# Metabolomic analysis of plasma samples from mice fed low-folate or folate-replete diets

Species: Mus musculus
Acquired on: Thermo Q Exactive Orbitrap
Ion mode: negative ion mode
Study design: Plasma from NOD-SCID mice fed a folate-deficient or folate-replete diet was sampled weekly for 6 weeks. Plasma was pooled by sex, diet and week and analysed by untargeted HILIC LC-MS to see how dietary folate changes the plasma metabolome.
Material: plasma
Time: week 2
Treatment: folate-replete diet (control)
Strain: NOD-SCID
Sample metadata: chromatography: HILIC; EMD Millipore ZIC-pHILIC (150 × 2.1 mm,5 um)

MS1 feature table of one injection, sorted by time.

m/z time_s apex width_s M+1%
307.048 507 6.9e4 8 -
346.119 507 5.6e4 7 -
304.708 507 4.8e4 11 -
987.025 507 4.8e4 13 -
310.705 507 3.6e4 11 -
325.095 508 3.8e5 8 -
246.948 508 2.7e5 11 -
322.083 508 1.8e5 18 -
257.734 508 1.8e5 6 -
127.898 508 1.7e5 89 -
238.008 508 1.5e5 16 -
887.923 508 1.3e5 14 -
315.056 508 1.2e5 6 -
135.025 508 1.1e5 12 -
888.222 508 1.0e5 16 -
256.736 508 1.0e5 8 -
135.026 508 9.7e4 9 -
261.730 508 8.3e4 5 -
157.012 508 6.6e4 8 -
135.035 508 6.4e4 11 -
333.996 508 6.1e4 15 -
353.091 508 6.0e4 8 -
313.024 508 6.0e4 6 -
224.980 508 4.7e4 5 -
135.072 508 4.5e4 8 -
548.151 508 4.4e4 6 -
258.945 508 4.3e4 6 -
270.928 508 4.1e4 6 -
213.784 509 4.5e5 7 -
316.982 509 4.3e5 12 12
258.733 509 3.1e5 8 -
215.782 509 2.9e5 7 -
211.787 509 2.3e5 8 -
262.729 509 2.0e5 8 -
293.049 509 1.6e5 6 -
142.918 509 1.6e5 12 -
182.811 509 1.4e5 11 -
259.732 509 1.3e5 7 -
140.920 509 1.2e5 12 -
304.681 509 1.1e5 7 -
236.939 509 1.1e5 6 -
315.985 509 1.0e5 12 -
217.780 509 1.0e5 7 -
306.679 509 8.1e4 7 -
350.657 509 6.4e4 9 -
255.736 509 6.2e4 6 -
349.005 509 5.1e4 6 -
307.708 509 4.2e4 7 -
212.786 510 4.0e5 9 -
260.731 510 3.7e5 7 -
214.996 510 1.7e5 7 -
238.961 510 1.4e5 11 -
135.036 510 1.0e5 12 -
216.954 510 9.5e4 7 -
888.323 510 9.5e4 14 -
264.726 510 9.2e4 8 -
238.936 510 8.6e4 6 -
262.996 510 6.8e4 11 -
302.683 510 6.1e4 7 -
428.087 510 4.9e4 6 -
338.958 510 4.7e4 11 -
334.857 510 4.4e4 6 -
351.003 510 4.0e4 7 -
218.779 511 3.1e5 9 -
344.147 511 2.5e5 9 -
173.829 511 1.7e5 11 -
192.989 511 1.6e5 7 -
236.963 511 1.5e5 12 -
807.383 511 1.1e5 27 -
193.014 511 9.9e4 13 -
220.776 511 9.9e4 9 -
246.099 511 8.9e4 11 -
354.656 511 5.6e4 9 -
201.803 511 4.5e4 7 -
290.991 511 4.4e4 7 -
243.099 511 4.0e4 13 -
197.808 512 3.9e5 11 -
330.862 512 3.0e5 11 24
199.805 512 2.1e5 12 -
111.009 512 1.5e5 12 -
239.115 512 1.4e5 12 -
214.957 512 9.8e4 8 -
152.872 512 8.5e4 21 -
260.998 512 7.8e4 11 -
255.882 512 6.9e4 9 -
145.015 512 5.3e4 22 -
288.993 512 4.6e4 9 -
314.850 512 4.0e4 6 -
146.083 512 4.0e4 11 -
173.009 514 3.6e5 12 -
142.999 514 3.4e5 11 -
138.860 514 2.9e5 15 -
99.009 514 2.4e5 13 -
346.163 514 1.9e5 27 -
182.825 514 1.7e5 8 -
208.986 514 1.3e5 11 -
180.827 514 9.7e4 9 -
253.884 514 8.9e4 12 -
290.007 514 8.4e4 12 -
232.083 514 8.3e4 9 -
184.823 514 8.0e4 7 -
358.856 514 7.1e4 8 -
154.869 514 6.0e4 16 -
694.092 514 5.6e4 5 -
112.988 514 5.5e4 16 -
194.997 514 4.8e4 12 -
204.031 514 4.3e4 7 -
869.918 514 4.1e4 8 -
426.088 514 3.8e4 9 -
696.091 514 3.8e4 7 -
138.876 515 3.4e5 12 -
136.878 515 3.3e5 12 -
114.031 515 1.7e5 15 -
217.049 515 1.7e5 13 -
176.826 515 1.6e5 13 -
986.581 515 1.1e5 16 -
292.005 515 8.8e4 15 -
301.105 515 6.5e4 8 -
374.870 515 6.2e4 8 -
256.879 515 5.8e4 11 -
336.960 515 5.4e4 9 -
195.011 515 3.9e4 9 -
133.015 515 3.8e4 5 -
175.828 515 3.5e4 14 -
276.932 516 2.1e5 9 -
262.094 516 1.6e5 8 -
140.873 516 1.2e5 9 -
257.925 516 1.1e5 11 -
226.013 516 9.8e4 11 -
376.867 516 8.7e4 7 -
270.899 516 7.9e4 13 -
219.046 516 7.7e4 8 -
417.181 516 7.0e4 7 -
203.093 516 5.1e4 8 -
277.932 516 4.8e4 8 -
329.153 516 4.5e4 6 -
72.240 516 3.6e4 11 -
258.921 517 4.2e5 11 -
209.935 517 3.5e5 9 12
336.899 517 2.7e5 8 -
177.041 517 2.0e5 21 -
233.925 517 1.8e5 14 27
311.913 517 1.6e5 8 -
192.052 517 1.6e5 9 -
268.902 517 1.5e5 15 -
991.022 517 1.4e5 14 -
842.307 517 1.2e5 12 45
329.923 517 1.2e5 9 -
986.692 517 1.0e5 23 -
145.062 517 9.8e4 13 -
259.921 517 8.4e4 7 -
335.903 517 7.3e4 8 -
212.929 517 6.5e4 9 -
294.994 517 5.7e4 7 -
260.919 517 5.3e4 11 -
648.146 517 4.9e4 18 -
311.126 517 4.5e4 6 -
247.041 517 4.2e4 9 -
190.036 517 3.8e4 8 -
154.881 517 3.7e4 13 -
338.896 517 3.6e4 6 -
174.955 517 3.6e4 7 -
198.089 518 3.1e5 9 -
287.912 518 1.9e5 12 -
234.922 518 1.4e5 11 -
268.801 518 1.0e5 19 -
304.016 518 1.0e5 22 -
269.015 518 8.2e4 8 -
266.804 518 6.9e4 13 -
275.936 518 6.3e4 8 -
285.046 518 6.2e4 11 -
173.832 518 5.9e4 7 -
366.887 518 5.9e4 11 -
238.022 518 5.5e4 8 -
218.811 518 5.3e4 7 -
419.934 518 5.1e4 6 -
440.934 518 4.8e4 7 -
146.867 519 2.5e5 7 -
198.955 519 2.4e5 15 -
364.955 519 2.0e5 6 -
362.957 519 1.7e5 7 36
289.909 519 8.3e4 12 -
377.086 519 7.4e4 13 -
320.093 519 7.4e4 13 -
353.090 519 7.3e4 6 -
363.972 519 7.2e4 15 -
290.906 519 5.0e4 8 -
306.077 519 4.9e4 18 -
438.985 521 2.5e5 10 20
549.057 521 1.8e5 14 -
71.014 521 1.5e5 7 -
396.985 521 1.0e5 8 -
364.890 521 9.7e4 13 -
172.073 521 9.1e4 12 -
464.982 521 9.0e4 10 -
108.902 521 8.9e4 17 -
990.798 521 8.7e4 10 -
548.060 521 7.6e4 9 -
197.958 521 7.0e4 9 -
437.989 521 6.6e4 6 -
221.012 521 5.2e4 10 -
891.719 521 5.2e4 8 -
387.004 521 5.1e4 7 -
144.046 521 3.9e4 16 -
132.887 522 2.5e5 9 -
292.892 522 1.1e5 11 -
406.903 522 1.0e5 12 -
306.013 522 8.3e4 21 -
310.903 522 8.2e4 12 -
994.904 522 8.2e4 7 -
236.078 522 7.3e4 10 -
161.843 522 6.3e4 8 -
447.032 522 6.3e4 8 -
101.025 523 2.3e5 8 -
146.867 523 2.0e5 9 -
189.089 523 1.8e5 7 -
794.551 523 1.1e5 19 -
346.892 523 8.2e4 8 -
148.864 523 8.1e4 14 -
214.050 523 7.2e4 6 -
822.567 523 7.2e4 15 -
134.884 523 7.0e4 9 -
223.009 523 6.9e4 8 -
251.097 523 6.8e4 7 -
326.065 523 6.1e4 12 -
420.647 523 5.3e4 15 -
449.030 523 4.8e4 6 -
130.051 524 2.4e5 10 -
144.870 524 2.2e5 13 -
792.537 524 1.7e5 19 -
285.115 524 1.5e5 10 -
990.688 524 7.6e4 8 -
110.899 524 6.9e4 16 -
284.126 524 6.0e4 11 -
469.087 524 6.0e4 7 -
421.931 524 4.0e4 17 -
160.062 525 3.9e5 10 -
506.060 525 2.6e5 10 -
265.020 525 1.5e5 10 -
105.019 525 1.4e5 13 -
270.798 525 7.4e4 13 -
206.104 525 6.8e4 13 -
323.001 525 6.4e4 7 -
370.988 525 6.4e4 8 -
276.997 525 5.6e4 7 -
659.131 525 5.3e4 6 -
470.083 526 3.6e5 12 -
117.019 526 3.0e5 14 -
275.054 526 1.8e5 14 -
290.089 526 1.8e5 10 -
157.051 526 1.5e5 38 -
96.922 526 1.5e5 16 -
211.974 526 1.0e5 7 -
127.015 526 4.1e4 9 -
217.022 528 3.4e5 8 21
403.083 528 2.5e5 9 -
160.842 528 2.0e5 20 -
275.000 528 1.9e5 16 -
116.035 528 1.7e5 8 -
233.044 528 1.5e5 10 -
217.016 528 1.5e5 14 -
152.884 528 1.4e5 17 -
216.032 528 1.3e5 13 -
88.004 528 1.3e5 14 -
405.080 528 1.2e5 9 -
150.887 528 1.1e5 6 -
216.945 528 1.0e5 9 -
483.023 528 1.0e5 7 -
102.020 528 9.6e4 13 -
241.029 528 9.1e4 9 -
402.087 528 8.2e4 8 -
361.975 528 7.1e4 17 -
217.118 528 7.0e4 7 -
840.539 528 6.7e4 10 -
217.019 529 3.5e5 9 -
379.070 529 3.2e5 20 -
425.065 529 3.1e5 8 18
142.051 529 1.5e5 10 -
208.987 529 1.3e5 8 -
217.114 529 1.2e5 12 -
424.068 529 1.1e5 8 -
136.892 529 1.0e5 15 -
378.073 529 9.9e4 17 -
164.837 529 7.1e4 21 -
137.025 529 6.9e4 49 -
112.041 529 4.0e4 10 -
134.895 530 3.4e5 27 -
258.983 530 2.9e5 10 -
260.981 530 2.9e5 8 -
162.839 530 2.6e5 12 -
142.999 530 2.2e5 6 -
173.829 530 1.9e5 6 -
215.051 530 1.3e5 16 -
159.067 530 1.1e5 25 -
816.536 530 1.0e5 7 -
468.154 530 1.0e5 9 -
202.073 530 9.6e4 7 -
793.539 530 8.1e4 13 -
187.098 530 6.5e4 30 -
438.143 530 6.0e4 7 -
135.045 530 4.8e4 14 -
155.071 530 4.2e4 13 -
305.104 531 1.4e5 9 -
82.954 531 1.2e5 9 -
214.946 531 1.2e5 10 -
253.218 531 1.2e5 44 -
253.915 531 9.7e4 6 -
155.108 531 7.8e4 21 -
218.041 531 7.2e4 13 -
251.918 531 7.0e4 6 -
74.025 532 1.9e5 8 -
161.009 532 1.1e5 23 -
887.921 532 9.2e4 17 -
350.032 532 8.5e4 9 -
72.009 532 6.5e4 6 -
481.101 532 5.8e4 8 -
367.290 532 5.2e4 25 -
78.958 532 5.1e4 5 -
80.965 533 3.8e5 359 -
195.811 533 3.6e5 13 -
352.028 533 7.9e4 8 -
887.819 533 7.7e4 9 -
294.014 533 7.3e4 19 -
199.805 534 2.5e5 13 -
322.083 534 2.2e5 15 -
176.010 534 1.2e5 6 -
143.072 534 1.0e5 27 -
245.115 534 9.1e4 14 -
103.999 534 8.0e4 23 -
303.125 534 6.0e4 10 -
201.802 534 5.7e4 9 -
170.119 534 5.3e4 16 -
158.127 534 4.7e4 21 -
125.900 536 3.0e5 7 -
212.021 536 2.3e5 16 -
83.014 536 1.1e5 13 -
110.072 536 1.1e5 10 -
214.018 536 8.7e4 15 -
271.103 536 7.1e4 7 -
134.048 536 7.0e4 43 -
78.959 536 7.0e4 13 -
144.046 536 6.5e4 9 -
342.112 536 5.5e4 9 -
366.918 536 5.0e4 13 -
178.816 536 4.8e4 14 -
480.122 536 4.3e4 8 -
298.115 537 3.7e5 24 -
137.036 537 1.5e5 13 -
162.077 537 1.4e5 14 -
152.996 537 1.3e5 10 -
411.166 537 1.2e5 9 -
136.052 537 8.6e4 8 -
127.040 537 5.1e4 10 -
255.822 537 4.7e4 6 -
93.046 537 4.5e4 6 -
328.117 538 3.1e5 12 -
226.049 538 1.8e5 10 -
155.060 538 1.7e5 13 -
436.160 538 1.3e5 12 -
343.138 538 1.1e5 23 -
248.974 538 6.8e4 52 -
367.075 538 6.5e4 12 -
445.125 538 6.4e4 5 -
302.102 538 6.4e4 9 -
185.155 538 5.9e4 43 -
288.121 538 5.6e4 6 -
145.999 538 5.1e4 10 -
166.039 538 3.9e4 5 -
162.070 539 3.1e5 12 -
188.021 539 3.1e5 12 -
316.116 539 2.6e5 12 -
334.126 539 2.5e5 21 -
177.041 539 2.0e5 16 -
190.018 539 1.2e5 12 -
205.036 539 8.5e4 8 -
152.044 539 7.7e4 12 -
118.080 539 6.5e4 20 -
154.012 539 4.4e4 13 -
118.041 539 4.4e4 14 -
369.086 539 3.7e4 6 -
283.114 540 2.5e5 7 -
385.117 540 1.7e5 29 -
341.151 540 1.5e5 9 -
112.052 540 1.3e5 12 -
299.026 540 8.7e4 9 -
367.069 540 8.4e4 16 -
316.125 540 7.9e4 8 -
196.073 540 6.2e4 10 -
215.013 540 5.8e4 13 -
363.004 540 4.8e4 12 -
340.126 540 4.4e4 7 -
83.014 541 1.4e5 6 -
199.000 541 7.1e4 64 -
280.237 541 6.7e4 44 -
192.989 541 5.7e4 13 -
384.119 541 5.6e4 7 -
157.037 541 5.2e4 9 -
843.565 541 5.1e4 12 -
205.072 541 4.9e4 12 -
211.084 541 4.6e4 13 -
